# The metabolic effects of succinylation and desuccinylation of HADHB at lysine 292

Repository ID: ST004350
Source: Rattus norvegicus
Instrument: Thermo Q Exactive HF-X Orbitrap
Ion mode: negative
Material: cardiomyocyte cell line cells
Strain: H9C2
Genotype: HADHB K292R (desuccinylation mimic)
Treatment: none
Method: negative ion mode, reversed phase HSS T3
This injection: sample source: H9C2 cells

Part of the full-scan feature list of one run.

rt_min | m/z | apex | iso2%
2.05 | 316.0800 | 6.7e6 | -
2.08 | 87.0078 | 1.3e7 | -
2.16 | 514.2120 | 7.6e6 | -
2.25 | 208.1138 | 3.3e8 | 1
2.25 | 266.0713 | 1.7e7 | 35
2.25 | 290.1167 | 1.3e7 | -
2.25 | 328.0723 | 1.2e7 | -
2.25 | 244.0893 | 9.1e6 | 33
2.25 | 120.0743 | 6.4e6 | -
2.26 | 207.1070 | 2.5e7 | -
2.26 | 439.2148 | 1.3e7 | -
2.26 | 306.0922 | 1.2e7 | -
2.26 | 417.2344 | 1.0e7 | -
2.27 | 434.1843 | 6.8e6 | -
2.27 | 412.2027 | 6.0e6 | -
2.28 | 203.0822 | 1.1e8 | 1
2.30 | 89.0234 | 4.6e7 | -
2.30 | 87.0078 | 1.1e7 | -
2.35 | 89.0234 | 4.6e7 | -
2.35 | 87.0078 | 1.2e7 | -
2.37 | 198.0319 | 2.0e8 | 32
2.37 | 280.0349 | 1.0e7 | 32
2.37 | 255.9910 | 9.0e6 | 63
2.37 | 317.9922 | 6.3e6 | -
2.40 | 117.0546 | 1.5e7 | -
2.45 | 87.0078 | 1.3e7 | -
2.52 | 167.0194 | 1.9e7 | -
2.52 | 227.0411 | 7.3e6 | -
2.56 | 87.0078 | 1.2e7 | -
2.62 | 129.0547 | 2.8e8 | 1
2.68 | 134.0464 | 2.6e7 | -
2.68 | 332.0597 | 1.7e7 | 35
2.68 | 356.1019 | 1.3e7 | 5
2.72 | 87.0078 | 1.2e7 | -
2.81 | 96.9589 | 1.6e7 | -
2.81 | 165.0177 | 9.5e6 | -
2.81 | 83.0241 | 6.1e6 | -
2.96 | 87.0078 | 1.2e7 | -
3.08 | 87.0440 | 8.3e6 | -
3.19 | 231.0693 | 4.2e7 | 4
3.21 | 89.0234 | 4.4e7 | -
3.34 | 131.0705 | 2.7e7 | -
3.35 | 209.0451 | 7.8e6 | -
3.36 | 186.1126 | 1.4e7 | -
3.40 | 213.9632 | 8.1e6 | 8
3.44 | 274.1114 | 3.4e7 | 4
3.44 | 196.1340 | 6.5e6 | -
3.46 | 121.0285 | 3.3e7 | -
3.54 | 307.1118 | 6.1e7 | -
3.54 | 89.0234 | 4.5e7 | -
3.54 | 229.1339 | 1.4e7 | -
3.55 | 171.0655 | 8.6e6 | -
3.59 | 173.0815 | 1.3e7 | -
3.69 | 159.1015 | 2.3e7 | -
3.69 | 87.0078 | 1.2e7 | -
3.71 | 143.0701 | 6.8e6 | -
3.73 | 151.0387 | 1.1e7 | -
3.78 | 89.0234 | 4.1e7 | -
3.80 | 87.0078 | 1.2e7 | -
3.84 | 137.0233 | 2.1e7 | -
3.96 | 101.0597 | 7.4e6 | -
3.99 | 157.0860 | 2.0e7 | -
4.00 | 353.0479 | 4.6e7 | 4
4.00 | 89.0234 | 4.2e7 | -
4.04 | 297.1346 | 6.8e6 | -
4.09 | 89.0234 | 4.2e7 | -
4.12 | 235.0005 | 3.4e8 | 9
4.12 | 278.9889 | 2.2e8 | 9
4.12 | 150.0009 | 3.1e7 | 3
4.12 | 232.9845 | 2.5e7 | -
4.12 | 174.9965 | 1.6e7 | -
4.12 | 376.9651 | 6.6e6 | -
4.12 | 266.9893 | 6.4e6 | -
4.13 | 241.0717 | 4.0e7 | -
4.14 | 165.0398 | 2.6e8 | -
4.14 | 225.0615 | 1.6e8 | -
4.14 | 149.0089 | 2.9e7 | -
4.14 | 166.0398 | 2.1e7 | -
4.14 | 226.0619 | 1.7e7 | -
4.14 | 167.0368 | 1.7e7 | -
4.14 | 227.0571 | 1.0e7 | -
4.14 | 201.0171 | 9.0e6 | -
4.15 | 187.0964 | 2.1e8 | 1
4.15 | 209.0792 | 1.4e7 | -
4.15 | 125.0961 | 9.3e6 | -
4.17 | 89.0234 | 4.3e7 | -
4.17 | 331.1328 | 2.3e7 | -
4.17 | 183.1023 | 8.1e6 | -
4.18 | 292.1083 | 1.3e7 | -
4.20 | 126.0599 | 2.7e9 | -
4.20 | 125.0533 | 1.1e8 | -
4.20 | 89.0234 | 4.8e7 | -
4.20 | 275.1104 | 3.8e7 | -
4.20 | 208.0638 | 2.5e7 | -
4.20 | 78.9580 | 1.9e7 | -
4.20 | 87.0078 | 1.4e7 | -
4.20 | 184.0181 | 1.1e7 | -
4.23 | 121.0284 | 2.4e8 | -
4.23 | 270.0788 | 7.0e6 | -
4.28 | 78.9580 | 1.4e7 | -
4.28 | 173.1170 | 6.6e6 | -
4.29 | 89.0234 | 4.2e7 | -
4.29 | 145.0861 | 6.0e6 | -
4.30 | 155.0702 | 6.8e6 | -
4.32 | 241.0380 | 1.5e7 | 11
4.33 | 223.0276 | 3.8e7 | -
4.33 | 277.0158 | 8.3e6 | -
4.34 | 89.0234 | 4.3e7 | -
4.38 | 182.9880 | 4.1e7 | -
4.38 | 112.9846 | 2.7e7 | -
4.43 | 183.1023 | 1.0e7 | -
4.43 | 329.1908 | 6.6e6 | -
4.44 | 356.1266 | 7.6e6 | -
4.47 | 89.0234 | 4.2e7 | -
4.50 | 221.0809 | 2.2e7 | -
4.50 | 207.1055 | 6.8e6 | -
4.57 | 150.0010 | 1.6e9 | 4
4.57 | 138.0188 | 6.0e7 | -
4.57 | 232.0038 | 1.0e7 | -
4.58 | 223.0276 | 6.6e7 | 9
4.58 | 241.0378 | 2.4e7 | 10
4.58 | 87.0078 | 1.3e7 | -
4.58 | 277.0159 | 6.1e6 | -
4.63 | 183.1023 | 1.3e7 | -
4.65 | 225.1123 | 9.0e6 | -
4.67 | 201.1129 | 1.9e7 | -
4.67 | 317.0154 | 1.3e7 | 11
4.67 | 189.1126 | 6.8e6 | -
4.72 | 171.1015 | 2.7e8 | -
4.72 | 253.1052 | 8.0e6 | -
4.73 | 192.0485 | 3.7e7 | 4
4.73 | 333.0917 | 3.0e7 | 5
4.73 | 289.1005 | 7.5e6 | -
4.77 | 87.0078 | 1.2e7 | -
4.78 | 78.9580 | 1.2e7 | -
4.82 | 470.1406 | 1.8e7 | 12
4.82 | 228.1596 | 1.2e7 | -
4.83 | 89.0234 | 4.3e7 | -
4.83 | 173.1169 | 1.4e7 | -
4.83 | 87.0078 | 1.3e7 | -
4.85 | 365.1165 | 6.2e6 | -
4.87 | 126.1444 | 3.9e8 | 1
4.87 | 125.1382 | 6.9e7 | -
4.87 | 208.1477 | 7.1e6 | -
4.88 | 124.1321 | 6.3e6 | -
4.90 | 115.0754 | 3.0e7 | -
4.90 | 149.0597 | 1.1e7 | -
4.92 | 135.0441 | 8.6e6 | -
4.93 | 183.0040 | 4.9e7 | 1
5.02 | 197.1178 | 3.5e7 | 1
5.02 | 169.0856 | 1.2e7 | -
5.04 | 89.0234 | 4.0e7 | -
5.04 | 152.0341 | 6.9e6 | -
5.07 | 161.0595 | 4.2e7 | -
5.07 | 146.0363 | 2.3e7 | -
5.07 | 221.0809 | 1.2e7 | -
5.07 | 133.0647 | 7.3e6 | -
5.08 | 119.0337 | 5.5e7 | -
5.08 | 165.9781 | 5.0e7 | 8
5.08 | 215.1285 | 1.8e7 | -
5.08 | 188.9508 | 1.3e7 | 68
5.17 | 357.0627 | 6.3e6 | -
5.18 | 242.1764 | 2.3e8 | 2
5.18 | 278.1529 | 7.5e6 | 29
5.18 | 253.1438 | 6.3e6 | -
5.20 | 173.1170 | 6.5e6 | -
5.22 | 201.1130 | 9.6e6 | -
5.23 | 152.0340 | 2.3e7 | -
5.24 | 185.1177 | 1.1e7 | -
5.27 | 223.0277 | 2.2e7 | 9
5.27 | 78.9580 | 1.1e7 | -
5.30 | 149.0597 | 1.3e8 | -
5.30 | 231.0636 | 6.2e6 | -
5.32 | 87.0078 | 1.2e7 | -
5.35 | 163.0754 | 1.1e8 | 1
5.35 | 526.2228 | 3.2e7 | 8
5.37 | 522.1961 | 7.1e6 | -
5.38 | 89.0234 | 3.8e7 | -
5.38 | 259.0968 | 1.7e7 | -
5.38 | 78.9580 | 9.8e6 | -
5.40 | 265.1441 | 6.7e6 | -
5.42 | 556.2155 | 7.7e6 | 13
5.43 | 223.0279 | 1.0e7 | -
5.45 | 229.1432 | 1.2e7 | -
5.45 | 87.0078 | 1.1e7 | -
5.48 | 411.3056 | 6.1e7 | 7
5.48 | 197.0201 | 6.6e6 | -
5.51 | 249.1128 | 6.1e6 | -
5.53 | 129.0909 | 3.1e7 | -
5.53 | 78.9580 | 8.7e6 | -
5.53 | 199.0968 | 6.9e6 | -
5.55 | 261.1120 | 6.8e7 | -
5.55 | 217.1224 | 6.9e6 | -
5.57 | 141.0910 | 6.1e6 | -
5.58 | 241.1439 | 3.3e7 | -
5.58 | 197.1537 | 1.1e7 | -
5.58 | 327.2183 | 7.0e6 | -
5.59 | 183.1022 | 5.8e7 | -
5.59 | 139.1115 | 1.7e7 | -
5.59 | 297.0470 | 1.4e7 | -
